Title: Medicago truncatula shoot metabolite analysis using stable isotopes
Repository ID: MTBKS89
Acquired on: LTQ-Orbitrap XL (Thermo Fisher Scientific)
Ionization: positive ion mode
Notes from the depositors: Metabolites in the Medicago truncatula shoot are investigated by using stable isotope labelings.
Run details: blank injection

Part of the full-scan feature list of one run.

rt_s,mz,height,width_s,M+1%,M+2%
2373,397.755,1.4e4,22,-,-
2373,489.231,1.2e4,12,-,-
2373,724.522,1.2e4,26,-,-
2373,404.229,1.2e4,30,-,-
2373,613.321,1.1e4,22,-,-
2375,629.315,1.5e4,136,-,-
2375,508.276,1.4e4,64,-,-
2377,316.285,2.3e4,8,-,-
2377,357.152,1.4e4,14,-,-
2377,804.688,1.4e4,37,-,-
2377,769.559,1.1e4,24,-,-
2380,346.259,4.0e4,295,-,-
2380,360.265,2.3e4,284,-,-
2380,269.212,2.2e4,269,-,-
2380,404.265,1.9e4,241,-,-
2380,685.445,1.4e4,45,-,-
2380,789.668,1.4e4,28,-,-
2380,280.206,1.2e4,39,-,-
2380,121.034,1.1e4,12,-,-
2380,427.195,1.1e4,64,-,-
2380,393.292,1.1e4,18,-,-
2382,382.248,3.4e4,40,-,-
2382,179.107,2.9e4,22,-,-
2382,411.770,2.7e4,36,-,-
2382,346.223,2.6e4,67,-,-
2382,379.228,1.4e4,48,-,-
2382,121.101,1.3e4,24,-,-
2382,581.346,9.7e3,16,-,-
2382,292.206,9.3e3,10,-,-
2384,205.642,1.6e4,36,-,-
2384,731.488,1.5e4,10,-,-
2384,265.217,1.4e4,26,-,-
2384,621.377,1.3e4,134,-,-
2384,611.305,1.3e4,20,-,-
2384,309.207,1.2e4,24,-,-
2384,645.310,1.1e4,32,-,-
2384,271.154,1.1e4,14,-,-
2386,295.191,3.4e4,18,-,-
2386,713.505,1.4e4,10,-,-
2386,478.330,1.3e4,126,-,-
2388,492.281,3.0e4,24,-,-
2388,445.224,1.3e4,36,-,-
2388,330.264,1.1e4,22,-,-
2388,299.259,1.1e4,14,-,-
2388,734.482,1.0e4,42,-,-
2388,154.990,1.0e4,34,-,-
2390,410.257,1.4e4,42,-,-
2390,299.241,1.2e4,40,-,-
2390,587.305,1.1e4,34,-,-
2392,310.238,1.7e4,8,-,-
2392,332.220,1.4e4,10,-,-
2392,319.225,1.3e4,28,-,-
2392,306.192,1.2e4,48,-,-
2394,442.214,1.2e4,14,-,-
2394,411.218,1.0e4,12,-,-
2394,341.197,9.7e3,34,-,-
2396,337.235,2.5e4,137,-,-
2396,200.276,1.7e4,28,-,-
2396,568.334,1.6e4,34,-,-
2396,478.302,1.6e4,363,-,-
2396,137.096,1.6e4,436,-,-
2396,253.217,1.4e4,48,-,-
2396,585.289,1.3e4,34,-,-
2396,320.207,1.3e4,14,-,-
2396,228.627,1.1e4,32,-,-
2398,480.281,1.8e4,60,-,-
2398,758.609,1.6e4,42,-,-
2398,378.241,1.5e4,34,-,-
2398,501.268,1.4e4,20,-,-
2398,435.251,1.3e4,20,-,-
2398,188.617,1.2e4,389,-,-
2398,631.331,1.1e4,52,-,-
2398,321.240,1.1e4,22,-,-
2398,727.454,1.1e4,46,-,-
2398,489.232,1.1e4,12,-,-
2398,761.518,9.8e3,24,-,-
2400,112.018,1.7e4,28,-,-
2400,715.475,1.1e4,22,-,-
2400,871.606,1.1e4,18,-,-
2400,497.273,1.1e4,20,-,-
2400,337.163,1.0e4,22,-,-
2402,279.127,1.7e4,245,-,-
2402,111.081,1.5e4,184,-,-
2402,799.569,1.3e4,16,-,-
2402,278.191,1.2e4,18,-,-
2402,408.260,1.1e4,42,-,-
2404,606.386,1.5e4,64,-,-
2404,367.209,1.4e4,36,-,-
2404,242.100,1.4e4,36,-,-
2404,462.271,1.2e4,44,-,-
2404,403.233,1.1e4,20,-,-
2404,100.112,1.0e4,22,-,-
2406,785.575,2.1e4,71,-,-
2406,481.242,1.9e4,319,-,-
2406,144.077,1.4e4,24,-,-
2406,534.328,1.1e4,70,-,-
2406,645.311,1.1e4,14,-,-
2406,469.242,1.1e4,20,-,-
2408,382.247,3.6e4,22,-,-
2408,215.127,1.3e4,32,-,-
